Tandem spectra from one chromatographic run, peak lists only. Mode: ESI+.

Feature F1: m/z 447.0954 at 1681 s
mass/charge;intensity [%]
440.4341;52
399.1267;35
386.4348;34
373.2417;65
361.0229;100
353.8281;38
337.2682;54
310.0957;48
269.8540;37
181.8644;40
155.1438;42
149.0223;100
137.8769;38
127.0700;38

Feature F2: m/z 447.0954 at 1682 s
mass/charge;intensity [%]
431.1284;100
430.1320;21
429.1099;80
387.0845;22
373.2917;13
359.2182;11
307.1358;30
289.0393;85
253.2361;11
167.0789;8
148.9359;8
141.0588;62
99.1367;15
85.0859;22

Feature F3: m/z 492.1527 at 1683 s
mass/charge;intensity [%]
483.4458;5
475.5043;13
474.3899;68
473.4306;7
449.3591;5
447.2705;100
446.0433;6
432.3070;17
431.2709;9
429.2086;8
404.0295;10
338.3333;8
289.1832;7
141.1482;6

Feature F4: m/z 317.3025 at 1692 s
mass/charge;intensity [%]
300.0636;8
299.2347;100
289.1831;6
285.1949;31
267.2108;16
257.0877;10
243.1058;5
233.1592;7
219.1031;11
205.1241;8
187.2422;6
163.1154;6
93.0612;23
75.0092;8

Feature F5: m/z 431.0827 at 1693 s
mass/charge;intensity [%]
415.1104;6
413.3107;12
360.9761;5
344.0533;6
343.0018;100
341.9973;15
340.9802;16
321.8738;2
320.8974;27
318.9094;17
312.3621;5
311.2921;11
237.0582;4
208.9412;4

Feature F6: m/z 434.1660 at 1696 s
mass/charge;intensity [%]
364.0229;3
363.0245;3
362.0243;3
237.0775;100
232.1494;3
231.1475;13
216.1383;5
181.0693;4
163.0595;10
98.9836;16

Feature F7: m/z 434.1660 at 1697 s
mass/charge;intensity [%]
417.1630;27
416.5113;10
415.2858;2
385.0649;100
322.9316;7
320.9917;2
237.0163;34

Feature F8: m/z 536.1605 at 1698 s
mass/charge;intensity [%]
415.0339;16
359.0255;13
344.9738;35
341.0158;6
299.0594;100
281.0488;51
239.0926;7
225.0410;7
223.0616;8
221.0824;10
184.0717;5
167.0541;20
149.0437;55
104.1065;5

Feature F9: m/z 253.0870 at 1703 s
mass/charge;intensity [%]
236.2136;38
235.1522;100
217.2120;3
211.0800;21
207.1685;5
196.1234;75
195.0949;13
194.0916;5
193.1727;8
178.1303;21
139.1334;4
138.0836;33
98.0911;3
58.9929;4

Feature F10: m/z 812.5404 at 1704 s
mass/charge;intensity [%]
795.4089;2
794.5157;10
754.5687;4
753.4351;5
725.4973;6
714.7258;2
671.5785;6
628.3461;2
627.5001;100
605.5430;3
207.9006;4
183.9875;12

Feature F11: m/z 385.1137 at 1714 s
mass/charge;intensity [%]
368.2727;12
367.2432;100
357.3621;4
338.3008;5
325.0601;7
324.2325;18
311.2481;4
281.0574;6
255.1193;5
241.1194;4
233.1299;5
207.1943;5
162.9622;68
96.9984;5

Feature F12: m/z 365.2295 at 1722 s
mass/charge;intensity [%]
331.1729;7
315.1782;15
313.1626;17
297.1675;5
279.1056;88
263.1110;25
261.0952;100
247.1162;15
245.1003;42
229.1056;6
211.0436;85
195.0487;31
193.0331;50
177.0384;13

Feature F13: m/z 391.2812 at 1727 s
mass/charge;intensity [%]
374.2123;6
373.3318;12
346.2079;3
336.4005;2
331.2316;5
299.1850;6
279.1393;96
278.2822;3
260.9882;24
251.1335;2
166.9322;22
148.9633;100
113.0971;36
71.0697;17

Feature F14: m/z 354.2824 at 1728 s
mass/charge;intensity [%]
337.1833;39
336.2830;7
266.9407;6
175.0373;58
103.0649;100

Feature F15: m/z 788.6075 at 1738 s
mass/charge;intensity [%]
771.3821;6
770.5090;28
756.5076;20
745.4158;4
743.7443;4
729.5264;8
728.4753;7
648.5638;4
647.5021;49
615.4554;5
603.5227;93
532.2437;4
184.9874;9
183.9973;100

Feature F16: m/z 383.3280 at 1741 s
mass/charge;intensity [%]
367.3827;29
366.3283;13
365.3087;100
339.1918;12
326.8972;15
325.6751;11
323.1267;44
285.3248;14
253.2492;12
247.3008;42
175.1065;20
163.1745;17
126.9739;15
103.0809;13

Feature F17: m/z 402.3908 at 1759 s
mass/charge;intensity [%]
385.2267;6
384.2559;16
366.3474;5
358.0320;2
357.2669;100
342.0144;2
339.2975;18
297.2794;15
283.3053;3
279.2064;10

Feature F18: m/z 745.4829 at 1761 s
mass/charge;intensity [%]
671.7842;3
647.4938;4
632.6913;4
619.8081;3
592.5560;4
435.2894;4
191.1413;95
185.0755;13
184.0718;100
163.1500;3
149.0945;4
135.0797;13
104.1072;3
91.9424;3

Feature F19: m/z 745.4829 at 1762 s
mass/charge;intensity [%]
727.5035;49
700.3595;100
686.6481;33
685.5764;23
647.5958;40
644.4467;94
621.5822;28
604.6927;23
588.3671;40
532.3053;50
524.2473;15
410.2199;38
191.1411;71
184.0240;38

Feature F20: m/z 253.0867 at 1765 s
mass/charge;intensity [%]
236.1378;36
235.1602;100
217.0911;4
210.9544;19
207.0472;5
196.1299;61
195.0132;20
194.2128;7
193.0920;8
180.1174;4
178.1142;13
156.1195;4
142.0740;3
138.0927;23

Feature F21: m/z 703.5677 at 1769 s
mass/charge;intensity [%]
687.1269;6
686.4055;8
685.4721;14
645.2327;3
643.3990;2
183.9828;100

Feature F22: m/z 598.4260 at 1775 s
mass/charge;intensity [%]
589.7470;10
581.3657;95
580.5692;46
563.4229;31
554.2715;7
545.4576;80
542.1721;9
539.4080;20
495.2176;9
429.2497;8
406.3147;12
405.3461;100
330.1144;8
289.0865;7

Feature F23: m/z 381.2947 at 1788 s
mass/charge;intensity [%]
364.2963;12
363.2477;100
352.4340;6
339.3254;6
335.3766;8
323.9999;8
322.9494;16
321.1845;44
289.3415;9
269.1866;16
265.2972;10
209.0880;7
207.2445;5
151.1688;7

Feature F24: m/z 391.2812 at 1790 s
mass/charge;intensity [%]
374.2106;3
373.3318;10
346.3350;4
279.8871;2
279.1016;100
260.9828;26
251.2072;7
233.1386;3
167.0414;14
148.9362;87
113.0473;35
71.1017;17

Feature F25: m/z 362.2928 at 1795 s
mass/charge;intensity [%]
345.3326;100
344.2619;33
317.2757;15
313.2923;44
299.2637;15
295.1922;25
293.1850;16
271.2265;23
223.2364;11
216.1917;11
175.1507;23
163.1442;15
162.0964;11
135.1552;13

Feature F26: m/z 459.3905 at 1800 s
mass/charge;intensity [%]
443.4404;19
442.3982;36
441.2468;67
431.4022;10
417.0769;12
414.2388;30
403.2771;100
401.2605;39
400.3436;19
399.2379;25
396.3370;9
385.0611;18
255.1293;9
175.0717;13

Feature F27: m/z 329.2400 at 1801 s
mass/charge;intensity [%]
329.2396;100
320.2178;5
312.2291;14
311.1472;75
293.2413;10
283.1568;9
269.1714;13
268.3128;7
255.1240;12
252.9394;65
250.9349;38
237.1631;6
187.1325;7
175.0563;6

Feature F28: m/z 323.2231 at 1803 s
mass/charge;intensity [%]
306.1656;10
305.1468;100
291.1844;35
287.2112;16
282.1013;5
279.2107;6
265.2582;24
263.2253;38
251.2661;14
239.1900;5
235.0214;5
191.1989;6
178.0089;6
123.0359;5

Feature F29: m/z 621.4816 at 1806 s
mass/charge;intensity [%]
186.0762;17
185.0755;32
184.0719;100
124.9990;3

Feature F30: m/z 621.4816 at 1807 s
mass/charge;intensity [%]
604.3712;4
603.4236;18
186.0310;22
184.9821;42
183.9949;100

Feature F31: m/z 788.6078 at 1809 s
mass/charge;intensity [%]
771.4744;6
770.5186;35
756.4928;2
730.4386;2
729.4592;2
728.5342;3
650.4738;4
647.4945;7
641.4580;3
603.5337;38
504.3188;3
185.0869;3
184.0253;100

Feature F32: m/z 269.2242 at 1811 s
mass/charge;intensity [%]
251.1098;70
227.0738;22
213.0636;100
199.0850;24
189.1032;26
187.0759;18
177.0772;22
175.1724;25
173.1320;29
159.0601;15
109.0377;16
107.1213;16
95.0707;17
93.0459;18

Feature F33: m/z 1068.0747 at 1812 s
mass/charge;intensity [%]
1068.0812;2
604.0725;86
576.0779;41
559.0514;2
546.0327;2
517.0413;2
112.0750;100

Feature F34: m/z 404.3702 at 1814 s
mass/charge;intensity [%]
387.3376;59
386.3025;100
369.2888;8
368.3493;17
363.2737;10
359.2754;25
344.3572;23
341.1949;46
330.2573;8
323.2760;7
311.3614;8
307.2965;9
210.1618;21
100.0984;7

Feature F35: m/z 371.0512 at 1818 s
mass/charge;intensity [%]
371.0489;6
355.1284;12
354.0888;4
352.9823;32
328.9393;100
312.2975;10
311.1688;47
295.0296;11
286.9106;5
268.9472;5
259.1889;15
241.1953;5
194.9808;24
146.9830;5

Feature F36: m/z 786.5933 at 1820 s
mass/charge;intensity [%]
769.5667;3
768.5280;6
728.5974;4
727.4850;5
645.3860;6
614.5735;2
601.4938;13
502.2970;6
184.9185;5
183.9763;100

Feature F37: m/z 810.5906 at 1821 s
mass/charge;intensity [%]
793.5212;6
792.5204;12
752.6042;14
751.5435;59
750.9191;10
722.5156;2
669.3627;5
627.5898;12
625.5375;20
526.4471;2
525.2740;3
498.4215;5
185.1012;4
184.0099;100

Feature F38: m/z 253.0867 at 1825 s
mass/charge;intensity [%]
236.2107;35
235.1308;100
217.2354;5
211.0207;16
210.1510;4
207.1808;4
196.8501;4
196.0860;59
195.0648;10
193.0908;6
181.1266;3
178.1646;16
154.1069;3
138.0952;24

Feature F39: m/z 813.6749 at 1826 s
mass/charge;intensity [%]
796.5575;7
795.6606;27
755.5406;6
754.5667;9
753.5515;4
728.5054;7
726.4904;3
673.5698;3
628.5272;57
627.6035;5
459.2808;3
208.0096;4
184.9684;3
184.0067;100

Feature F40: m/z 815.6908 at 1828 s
mass/charge;intensity [%]
799.6201;22
798.5631;15
797.5906;48
757.4938;10
756.5452;6
755.5316;8
674.6184;5
630.5881;50
480.1799;7
479.1575;50
458.2618;10
457.2211;25
381.2496;8
183.9977;100

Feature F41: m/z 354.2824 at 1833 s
mass/charge;intensity [%]
337.2234;33
336.2629;11
295.1964;2
266.9015;2
175.0070;65
103.0470;100

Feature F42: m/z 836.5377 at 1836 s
mass/charge;intensity [%]
819.2838;3
818.3983;3
777.6279;11
751.4928;3
749.6633;5
738.6204;2
652.3458;3
651.5177;100
483.2755;5
461.1882;4
184.0156;5

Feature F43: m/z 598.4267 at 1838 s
mass/charge;intensity [%]
598.4268;6
582.4066;4
581.4319;69
580.1953;20
563.4449;17
554.5004;6
553.3962;4
546.4109;4
545.3187;70
535.4681;3
500.3785;5
439.2053;3
429.3895;9
405.4134;100

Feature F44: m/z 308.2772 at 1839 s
mass/charge;intensity [%]
291.2520;49
290.1923;38
280.2422;11
265.1522;16
251.2300;100
250.1540;17
248.1757;31
236.1587;86
235.1955;28
211.1922;11
179.1839;17
178.1740;15
139.0944;20
138.0785;17

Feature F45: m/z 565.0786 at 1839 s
mass/charge;intensity [%]
371.0532;19
344.3572;5
329.0048;17
310.9940;12
263.0857;4
195.0345;100
184.0716;21
159.0142;5
154.8401;5
139.9601;5
116.9669;10
104.1069;6
95.0855;5

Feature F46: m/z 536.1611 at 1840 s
mass/charge;intensity [%]
415.0340;41
359.0258;17
355.0650;2
344.9740;22
341.0153;7
299.0595;100
281.0491;50
239.0930;7
225.0412;4
223.0618;9
221.0828;9
184.0716;2
167.0542;18
149.0437;44

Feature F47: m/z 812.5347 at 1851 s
mass/charge;intensity [%]
794.4755;10
754.6299;2
753.6105;6
727.2625;2
725.5917;3
671.5518;5
627.5483;100
605.6837;3
341.2977;2
311.2250;2
207.9205;5
184.0265;15

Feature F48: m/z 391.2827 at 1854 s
mass/charge;intensity [%]
374.3087;3
373.2718;7
289.0877;12
279.0507;100
261.0418;49
260.0782;3
251.0667;4
233.0403;25
166.8762;17
148.9042;87
141.0037;12
113.0610;41
99.1215;3
85.0950;11

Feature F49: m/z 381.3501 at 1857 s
mass/charge;intensity [%]
363.2644;97
311.2675;100
299.3162;49
297.3180;65
271.2273;58
257.2579;59
255.0981;50
245.1549;65
243.1813;45
229.2188;49
217.1937;47
215.1672;51
203.1406;95
161.0805;67

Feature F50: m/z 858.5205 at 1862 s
mass/charge;intensity [%]
840.5994;100
822.5859;28
799.4558;25
798.4078;14
796.5066;12
782.9146;8
771.5670;55
760.6237;9
717.0878;8
674.2305;11
673.5962;84
660.6466;9
207.9493;10
184.0663;28

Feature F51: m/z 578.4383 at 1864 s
mass/charge;intensity [%]
560.4039;7
258.1069;2
184.0721;100
124.9991;2
104.1065;46
95.0850;2

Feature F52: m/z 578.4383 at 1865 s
mass/charge;intensity [%]
561.4511;9
560.3973;100
520.4465;3
519.1212;6
518.1714;4
517.0370;3
515.9246;3
492.9518;2
480.3680;2
473.3552;3
382.3513;3
381.3106;11
371.2103;3
184.1010;20

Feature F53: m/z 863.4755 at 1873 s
mass/charge;intensity [%]
845.5590;15
804.4899;6
678.6034;3
505.1762;100
487.2677;6
479.1672;59
461.1547;4
407.2767;12
381.1436;7

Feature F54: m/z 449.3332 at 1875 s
mass/charge;intensity [%]
433.1982;23
432.2826;35
431.2094;100
419.4738;8
414.2785;7
404.2737;9
403.3421;10
393.1338;9
391.3198;7
389.2743;31
388.2645;12
386.2995;8
289.1248;7
149.0175;7

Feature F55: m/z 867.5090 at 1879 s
mass/charge;intensity [%]
849.5552;72
836.7439;11
823.8392;11
808.5631;11
807.5238;19
782.6351;49
769.5747;13
695.5725;32
682.6281;53
483.3738;17
385.2565;100
311.2411;11
184.9751;12
183.9536;26

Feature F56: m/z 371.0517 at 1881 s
mass/charge;intensity [%]
355.1567;26
353.0942;31
329.8737;5
328.9895;100
313.1362;5
312.2363;5
311.2049;27
294.9333;10
287.0070;5
259.2170;27
241.1834;9
194.9920;25
147.0363;8
129.0978;5

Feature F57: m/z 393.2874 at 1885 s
mass/charge;intensity [%]
375.2877;30
333.2608;61
319.3633;33
301.2151;13
281.1137;100
280.1007;81
263.0401;21
262.0841;17
168.0679;17
150.9698;47
149.9880;80
148.9653;93
114.1140;34
113.0465;42

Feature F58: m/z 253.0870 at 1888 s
mass/charge;intensity [%]
236.9714;3
236.1513;37
235.1894;100
221.1584;3
217.2431;5
211.0924;23
197.1470;3
196.1254;69
195.1523;10
193.2152;6
178.1146;21
156.1804;3
139.1282;4
138.1034;31

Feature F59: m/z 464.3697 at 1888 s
mass/charge;intensity [%]
432.2003;62
370.3025;60
361.0483;58
360.2242;77
332.2678;73
256.0060;68
198.0724;55
190.8999;61
184.0734;73
183.1296;68
171.1375;100
143.1514;58
99.9683;76

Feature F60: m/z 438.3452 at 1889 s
mass/charge;intensity [%]
421.3104;6
420.3104;12
394.1706;4
393.2527;100
392.2428;24

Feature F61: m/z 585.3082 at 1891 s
mass/charge;intensity [%]
576.0643;30
568.3944;47
567.2389;100
543.5189;16
540.5919;31
527.3396;49
525.2670;43
522.4024;23
517.2559;15
511.3797;26
486.5497;20
483.4482;19
413.4250;14
195.0114;45

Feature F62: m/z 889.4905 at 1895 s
mass/charge;intensity [%]
871.5179;9
506.2621;2
505.2034;100
487.2029;10
407.2316;13
385.2559;2

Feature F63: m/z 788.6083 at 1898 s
mass/charge;intensity [%]
771.5833;7
770.5016;22
745.5146;3
730.6809;5
729.5581;11
728.4210;4
647.5276;10
604.6165;2
603.5487;81
532.3168;3
450.4742;5
404.3542;4
185.0594;3
184.0119;100

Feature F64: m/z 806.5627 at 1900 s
mass/charge;intensity [%]
788.5337;34
770.6229;7
748.5270;13
747.4464;35
719.6606;7
665.5192;27
621.5399;26
603.5732;11
568.3422;83
550.3823;8
420.1847;7
419.4105;11
388.2464;10
184.0026;100

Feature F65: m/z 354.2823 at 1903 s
mass/charge;intensity [%]
337.2195;29
336.3432;9
267.0059;4
175.0913;57
103.0518;100

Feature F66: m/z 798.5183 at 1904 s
mass/charge;intensity [%]
780.4976;24
762.5751;7
739.4553;2
658.5425;4
657.5161;100
639.4917;19
621.6174;3
613.6039;3
401.2935;11
327.1642;95
313.3312;15
309.1822;5
291.2466;3
184.0788;5

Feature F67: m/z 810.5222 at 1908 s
mass/charge;intensity [%]
793.5402;12
792.5208;18
778.5763;6
752.4423;18
751.4629;85
750.5717;9
728.5132;9
725.3807;6
723.4774;6
669.5215;40
651.6417;6
627.5533;12
625.5492;57
183.9826;100

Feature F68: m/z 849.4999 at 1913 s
mass/charge;intensity [%]
849.5015;50
832.5513;21
831.5804;93
793.5146;13
790.5184;17
789.8126;11
775.5696;12
764.7178;22
708.2338;29
695.5024;12
621.4152;18
576.7866;15
521.3679;13
385.3030;100

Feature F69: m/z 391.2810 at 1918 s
mass/charge;intensity [%]
289.1554;3
279.1083;100
261.0249;27
259.7596;2
233.0618;4
167.0659;19
148.9449;96
113.0670;34

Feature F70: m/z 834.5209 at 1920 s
mass/charge;intensity [%]
817.4797;8
816.5656;21
776.5968;7
775.5712;36
772.9382;7
761.4207;11
747.5400;72
693.5483;8
651.2806;8
649.4865;100
550.4025;6
505.1142;6
341.3689;6
184.0429;14

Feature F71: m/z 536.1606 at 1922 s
mass/charge;intensity [%]
415.0339;16
359.0260;14
344.9742;39
299.0598;100
281.0493;54
240.0976;12
225.0412;8
221.0827;10
184.0721;23
181.0248;11
167.0542;22
149.0439;56
124.9991;9
104.1065;36

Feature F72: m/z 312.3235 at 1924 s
mass/charge;intensity [%]
295.2157;44
294.1438;100
284.2800;33
277.1646;20
270.1570;21
267.0812;28
256.2572;25
254.2588;17
253.0953;52
252.1772;16
240.2054;18
238.1724;25
234.2184;14
183.1220;15

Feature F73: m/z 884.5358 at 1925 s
mass/charge;intensity [%]
867.6078;12
866.7490;43
856.5950;13
848.5646;36
841.7061;12
825.5651;35
824.6868;18
823.4562;10
810.4077;14
808.5895;16
797.5294;100
699.6515;48
599.4484;11
483.1222;13

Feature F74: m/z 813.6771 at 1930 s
mass/charge;intensity [%]
796.5179;12
795.5912;30
756.6172;8
755.6307;5
753.5648;4
728.4818;13
673.6396;9
629.4369;9
628.5507;81
627.6597;9
459.2197;5
208.0171;5
184.9387;6
184.0034;100

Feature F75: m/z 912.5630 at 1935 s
mass/charge;intensity [%]
838.4279;10
583.2338;7
528.2123;46
527.2101;48
510.2034;100
509.1997;94
385.2695;7
374.2118;7
373.2087;9
198.9727;19
184.0719;46
176.9913;15
142.9470;22
124.9366;44

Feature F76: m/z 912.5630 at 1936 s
mass/charge;intensity [%]
894.6073;4
867.6085;6
849.7339;4
839.3752;2
838.4468;10
837.4698;2
825.5059;3
727.6439;2
528.2834;4
511.1624;12
510.1910;40
509.1922;38
386.0733;2
385.2477;100

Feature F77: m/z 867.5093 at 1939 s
mass/charge;intensity [%]
850.5234;5
849.5085;57
808.4808;7
782.5442;11
775.4812;6
769.6661;8
713.4941;7
695.5574;31
682.6226;23
621.4899;7
483.2315;15
465.2997;7
385.2086;100
311.1357;9

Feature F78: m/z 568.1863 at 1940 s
mass/charge;intensity [%]
550.4093;7
549.4083;6
402.2189;4
308.7997;4
185.0760;19
184.0719;100
172.8491;4
124.0885;4
105.1094;8
104.1064;41
95.0189;3

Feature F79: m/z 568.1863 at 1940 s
mass/charge;intensity [%]
551.1661;5
550.4062;18
549.4355;40
523.5497;5
520.0852;3
519.0657;100
510.5193;2
505.3718;4
465.1657;2
371.8833;2
371.0455;36
185.0072;3
184.0385;10

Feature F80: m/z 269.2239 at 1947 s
mass/charge;intensity [%]
251.2027;100
233.1856;14
227.2404;24
213.1549;59
199.1152;26
189.1975;27
187.1054;14
185.1225;10
177.1550;21
175.1472;23
173.1897;19
159.1617;16
95.1175;10
93.0523;16

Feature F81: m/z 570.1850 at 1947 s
mass/charge;intensity [%]
553.3450;71
552.2342;55
535.5267;7
533.9609;11
525.3244;12
521.1194;100
512.2416;21
489.2610;7
373.0660;21
371.0813;9
334.1280;8
311.2823;20
299.2222;7
184.0683;8

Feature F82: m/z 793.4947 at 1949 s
mass/charge;intensity [%]
776.5498;21
775.5770;89
733.4197;21
653.5986;24
652.6471;100
621.5565;59
608.6128;26
483.3762;19
457.2122;28
439.2542;21
359.3273;40
337.2539;100
311.3387;31
184.0907;19

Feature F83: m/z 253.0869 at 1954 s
mass/charge;intensity [%]
236.1961;39
235.1503;100
221.1146;3
217.1773;7
210.9977;20
196.0790;80
194.9746;10
194.0520;4
193.1199;4
180.0303;3
178.0759;13
156.1089;3
154.0785;4
138.0340;27

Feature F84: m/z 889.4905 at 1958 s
mass/charge;intensity [%]
871.5500;11
506.4432;2
505.7794;3
505.1788;100
487.1649;9
407.2366;13
385.2614;2

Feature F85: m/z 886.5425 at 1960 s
mass/charge;intensity [%]
869.5170;67
868.5376;88
827.6586;33
813.4304;21
812.2197;21
799.6134;45
731.4761;18
722.4343;30
701.7300;71
626.6453;28
511.2387;43
509.3030;100
485.1493;62
483.2849;50

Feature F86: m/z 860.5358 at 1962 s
mass/charge;intensity [%]
843.3870;20
842.5234;100
824.4144;23
801.5446;65
773.5225;65
763.6633;11
755.7352;10
754.3191;13
719.5599;11
675.5868;91
653.4810;21
559.4872;14
509.1668;27
183.9876;14

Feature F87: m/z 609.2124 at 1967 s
mass/charge;intensity [%]
592.4189;14
591.4199;91
590.4534;48
588.1916;8
575.3671;13
572.4891;29
564.5815;14
551.3310;11
549.2843;18
533.4285;11
407.2602;8
355.7044;9
354.9600;100
267.1797;10

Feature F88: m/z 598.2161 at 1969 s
mass/charge;intensity [%]
581.3063;11
580.2431;29
566.5709;13
554.3317;7
542.1589;10
540.3445;9
538.1644;12
521.1384;100
519.4587;8
505.1662;14
500.5998;8
372.9836;41
372.0867;18
371.1934;19

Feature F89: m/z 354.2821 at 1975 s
mass/charge;intensity [%]
337.1923;34
336.2527;6
266.9253;2
175.0556;64
103.0546;100

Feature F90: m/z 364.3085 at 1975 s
mass/charge;intensity [%]
346.2011;11
307.2470;6
280.0650;6
271.7218;5
266.2820;100
254.0281;6
219.1728;18
161.9713;5
134.1022;6
132.8740;6
121.0998;7
114.0828;6

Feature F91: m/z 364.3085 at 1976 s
mass/charge;intensity [%]
347.2060;100
346.1588;22
315.3099;11
305.0958;5
301.1461;7
297.2292;6
266.1775;6
264.2396;4
252.1294;4
248.1292;7
246.8585;3
176.1565;4
150.0806;4
149.0876;6

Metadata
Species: Mus musculus
Study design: Lipidomics of mouse lungs during normal postnatal development, comparing post-natal day 7, day 14 and adult animals. Lipid fractions from a modified Folch extraction were analysed by LC-MS/MS.
Strain: C57BL/6J
Material: lung
Method: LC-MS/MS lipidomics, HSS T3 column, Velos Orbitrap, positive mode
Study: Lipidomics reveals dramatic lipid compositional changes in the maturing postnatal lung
